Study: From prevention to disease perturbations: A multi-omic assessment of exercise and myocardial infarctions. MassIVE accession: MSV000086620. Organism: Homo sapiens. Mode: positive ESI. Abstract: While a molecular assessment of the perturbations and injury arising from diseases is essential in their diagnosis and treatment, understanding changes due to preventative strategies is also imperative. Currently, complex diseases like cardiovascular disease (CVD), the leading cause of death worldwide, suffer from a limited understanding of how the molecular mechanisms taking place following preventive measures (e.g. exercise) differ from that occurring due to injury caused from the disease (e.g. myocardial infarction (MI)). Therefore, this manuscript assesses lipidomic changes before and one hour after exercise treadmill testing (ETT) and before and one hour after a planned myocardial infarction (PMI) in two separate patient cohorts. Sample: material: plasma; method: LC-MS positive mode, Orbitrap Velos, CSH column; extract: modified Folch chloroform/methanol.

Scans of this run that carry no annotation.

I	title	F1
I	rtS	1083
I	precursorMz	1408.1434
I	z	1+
ProductMz, Abundance
704.5624, 100.0
703.7319, 90.9
887.6276, 68.7
886.7380, 51.7
705.4547, 20.5
888.5511, 18.7
718.5829, 3.8
686.5925, 3.4
717.6284, 3.2
685.5721, 3.1
706.4396, 2.3
889.5621, 2.2
367.1301, 1.3
807.7435, 1.1

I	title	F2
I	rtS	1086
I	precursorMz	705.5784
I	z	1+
ProductMz, Abundance
184.0669, 100.0
185.0353, 18.9
686.6207, 14.0
687.6218, 2.9
186.0453, 1.9

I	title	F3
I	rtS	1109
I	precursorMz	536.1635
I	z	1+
ProductMz, Abundance
281.0513, 100.0
299.0620, 40.4
415.0371, 37.5
149.0450, 34.3
147.0658, 23.1
326.9662, 16.5
341.0181, 15.7
221.0846, 13.3
344.9769, 11.3
223.0638, 9.3
359.0289, 6.9
225.0432, 2.6
355.0703, 2.6
239.0953, 2.4
167.0555, 2.0
207.0325, 2.0
503.1089, 1.3
399.0052, 1.1

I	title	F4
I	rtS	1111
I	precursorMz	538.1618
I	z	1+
ProductMz, Abundance
283.0483, 100.0
281.0511, 91.6
417.0346, 72.6
149.0448, 54.2
282.0514, 43.2
301.0589, 41.9
299.0614, 35.6
147.0656, 33.2
328.9632, 18.7
343.0154, 18.3
300.0624, 17.8
221.0844, 16.7
151.0414, 14.7
416.0373, 14.0
346.9736, 11.6
223.0676, 10.7
326.9649, 9.8
149.0622, 9.2

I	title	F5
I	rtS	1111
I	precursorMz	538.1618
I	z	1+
ProductMz, Abundance
521.1691, 100.0
505.1036, 48.2
283.0448, 14.3
520.2068, 13.0
281.0530, 10.6
282.0983, 5.7
504.1870, 5.1
301.0381, 2.6
299.0168, 2.5
505.7432, 1.5
522.0776, 1.1
300.0950, 1.1
416.9455, 1.0

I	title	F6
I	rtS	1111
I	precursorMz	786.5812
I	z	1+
ProductMz, Abundance
184.0734, 100.0
185.0769, 42.0
186.0777, 41.8
645.4848, 9.4
187.0812, 9.3
164.0086, 3.0
124.9998, 2.8
623.5037, 2.8
120.9658, 1.4
743.4585, 1.4
188.0815, 1.3
127.0039, 1.2

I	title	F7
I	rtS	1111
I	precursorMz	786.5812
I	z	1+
ProductMz, Abundance
184.0263, 100.0
743.4479, 42.5
185.0186, 42.4
186.0252, 40.1
645.4418, 37.6
186.9957, 11.0
663.4069, 3.1
499.3639, 1.3
188.0200, 1.1
498.1530, 1.0

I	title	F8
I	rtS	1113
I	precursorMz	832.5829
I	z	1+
ProductMz, Abundance
184.0212, 100.0
772.4798, 59.9
773.4500, 27.2
648.5870, 8.4
771.5103, 5.6
649.5496, 4.9
647.6395, 2.5
522.3885, 2.1
550.2698, 1.5

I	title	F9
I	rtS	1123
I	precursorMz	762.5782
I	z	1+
ProductMz, Abundance
184.0734, 100.0
185.0769, 40.6
186.0777, 39.3
187.0812, 8.2
125.0000, 2.7
104.1070, 1.1
188.0821, 1.1

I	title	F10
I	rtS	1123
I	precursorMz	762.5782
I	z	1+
ProductMz, Abundance
184.0578, 100.0
185.0276, 43.1
186.0154, 36.8
187.0298, 5.4
498.2767, 1.1

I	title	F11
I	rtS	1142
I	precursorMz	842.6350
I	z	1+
ProductMz, Abundance
659.5001, 100.0
184.0733, 46.1
146.9816, 36.2
637.5194, 17.2
783.4907, 14.7
513.2415, 3.7
119.8741, 1.8
209.2464, 1.7
348.2379, 1.5
665.6569, 1.5
718.5484, 1.3
489.3484, 1.3
372.9226, 1.3
187.1484, 1.2
158.9276, 1.2
384.8334, 1.2
828.3436, 1.2
265.1650, 1.2

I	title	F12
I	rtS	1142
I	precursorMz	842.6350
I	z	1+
ProductMz, Abundance
783.5327, 100.0
784.6508, 33.6
659.5698, 13.2
184.1153, 1.7
